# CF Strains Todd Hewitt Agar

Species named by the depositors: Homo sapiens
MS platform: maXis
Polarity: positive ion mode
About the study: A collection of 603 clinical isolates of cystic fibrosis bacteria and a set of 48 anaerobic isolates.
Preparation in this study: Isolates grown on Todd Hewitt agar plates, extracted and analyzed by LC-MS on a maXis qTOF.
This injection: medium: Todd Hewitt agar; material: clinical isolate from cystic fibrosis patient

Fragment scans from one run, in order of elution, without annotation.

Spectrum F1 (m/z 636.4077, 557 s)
Product m/z,int
205.0907,0.14
253.1087,0.17
262.1767,0.16
277.1016,0.12
283.1738,0.14
291.1474,0.13
334.1628,0.17
336.1694,0.15
430.2931,0.15
554.4028,0.20
555.4023,0.16
576.3848,0.48
577.3855,0.18
580.3990,0.13
633.3959,0.21
634.3719,0.15
634.4071,0.19
636.4095,1.00

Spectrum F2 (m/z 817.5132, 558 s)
Product m/z,int
109.1008,0.17
183.0768,0.19
184.0754,0.41
338.1368,0.17
345.1328,0.17
390.1837,0.17
407.2816,0.17
408.2771,0.21
449.2865,0.18
467.1594,0.18
577.5682,0.17
716.4061,0.22
754.5074,0.21
757.5086,0.26
758.4850,0.23
758.5176,0.30
815.4963,0.29
817.5164,1.00

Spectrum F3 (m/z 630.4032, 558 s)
Product m/z,int
147.0813,0.18
161.1343,0.16
221.0889,0.17
248.1098,0.17
290.1374,0.17
290.2086,0.17
291.1202,0.16
295.0867,0.35
309.1754,0.18
317.2250,0.24
357.1496,0.17
464.0818,0.17
499.2653,0.22
570.3773,0.17
571.4194,0.23
572.3780,0.17
627.4401,0.21
630.3964,1.00

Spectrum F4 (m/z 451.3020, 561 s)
Product m/z,int
91.0556,0.13
117.0819,0.16
136.0770,0.14
153.0002,0.14
165.0588,0.16
170.0481,0.13
193.0561,0.13
198.9562,0.13
221.1210,0.14
227.1775,0.16
281.0897,0.13
327.0788,0.14
337.1596,0.23
338.1654,0.17
339.1765,0.23
387.8049,0.13
449.2820,0.22
451.3023,1.00

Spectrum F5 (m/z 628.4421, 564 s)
Product m/z,int
172.0965,0.25
183.0686,0.35
200.0894,0.23
209.0787,0.81
211.0947,0.34
251.0891,0.50
284.1483,0.72
308.1481,0.97
309.1556,0.23
325.1676,0.39
344.1679,0.26
364.2127,0.25
396.2730,1.00
397.2776,0.24
456.2942,0.56
457.2992,0.28
508.3898,0.24
568.4143,0.50

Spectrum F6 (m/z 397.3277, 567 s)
Product m/z,int
48.9222,0.07
117.9936,0.12
143.0919,0.09
151.1127,0.08
173.0083,0.07
195.1166,0.09
213.0375,0.08
228.1133,0.10
233.1914,0.07
256.2061,0.06
285.1940,0.06
325.3302,0.09
340.2377,0.09
355.2018,0.06
360.3607,0.10
379.3465,0.10
395.3434,0.08
397.3268,1.00

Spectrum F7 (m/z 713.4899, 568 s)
Product m/z,int
115.0751,0.31
261.1715,0.31
268.1116,0.31
270.1494,0.37
288.1582,0.31
289.1599,0.31
334.1644,1.00
335.1705,0.59
351.1622,0.60
352.1726,0.55
370.1892,0.37
390.2228,0.40
421.2554,0.37
577.5226,0.38
654.4671,0.34
655.4597,0.37
656.4133,0.60
658.4209,0.54

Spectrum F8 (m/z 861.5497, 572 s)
Product m/z,int
163.1132,0.15
415.1731,0.90
416.1771,0.20
471.2350,0.71
472.2386,0.29
473.2418,0.15
527.3007,1.00
528.3004,0.36
563.2260,0.30
564.2444,0.22
581.2367,0.38
582.2411,0.15
583.3601,0.14
619.2957,0.15
637.3020,0.13
638.3016,0.19
675.3486,0.19
731.4174,0.22

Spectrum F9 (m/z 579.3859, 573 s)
Product m/z,int
134.9200,0.03
193.0893,0.04
353.1196,0.05
355.1301,0.04
393.1971,0.03
447.2548,0.04
449.2521,0.07
450.2615,0.05
464.2504,0.03
465.2437,0.16
466.2464,0.07
467.2609,0.16
468.2712,0.07
468.3118,0.04
521.3198,0.03
577.3694,0.61
577.4713,0.05
579.3846,1.00

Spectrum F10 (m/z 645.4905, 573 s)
Product m/z,int
221.0801,0.05
223.0946,0.13
225.1124,0.07
241.1054,0.14
249.0779,0.05
267.0879,0.11
268.0868,0.05
284.1463,0.04
292.1521,0.12
374.2396,0.04
456.2947,0.05
568.4252,0.05
589.3746,0.07
590.4005,0.12
618.4472,0.05
642.9211,0.05
643.4055,0.05
645.4890,1.00

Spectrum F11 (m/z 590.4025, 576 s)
Product m/z,int
177.0943,0.10
197.1294,0.04
222.1031,0.06
278.1724,0.08
335.2093,0.04
366.1497,0.08
367.1570,0.04
395.0417,0.04
419.2386,0.04
478.2775,0.43
479.2780,0.18
481.2383,0.05
529.3404,0.04
531.3672,0.06
534.3371,0.05
587.4705,0.04
588.4326,0.04
590.4028,1.00

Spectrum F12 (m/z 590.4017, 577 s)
Product m/z,int
177.0892,0.46
177.1209,0.09
178.0889,0.07
193.1210,0.17
265.1798,0.08
279.1982,0.06
281.1683,0.11
309.1990,0.16
310.3097,0.11
391.1867,0.07
413.2825,0.07
418.2547,0.06
422.2150,0.07
478.2761,0.21
479.2776,0.13
480.2759,0.08
531.3701,0.08
590.4017,1.00
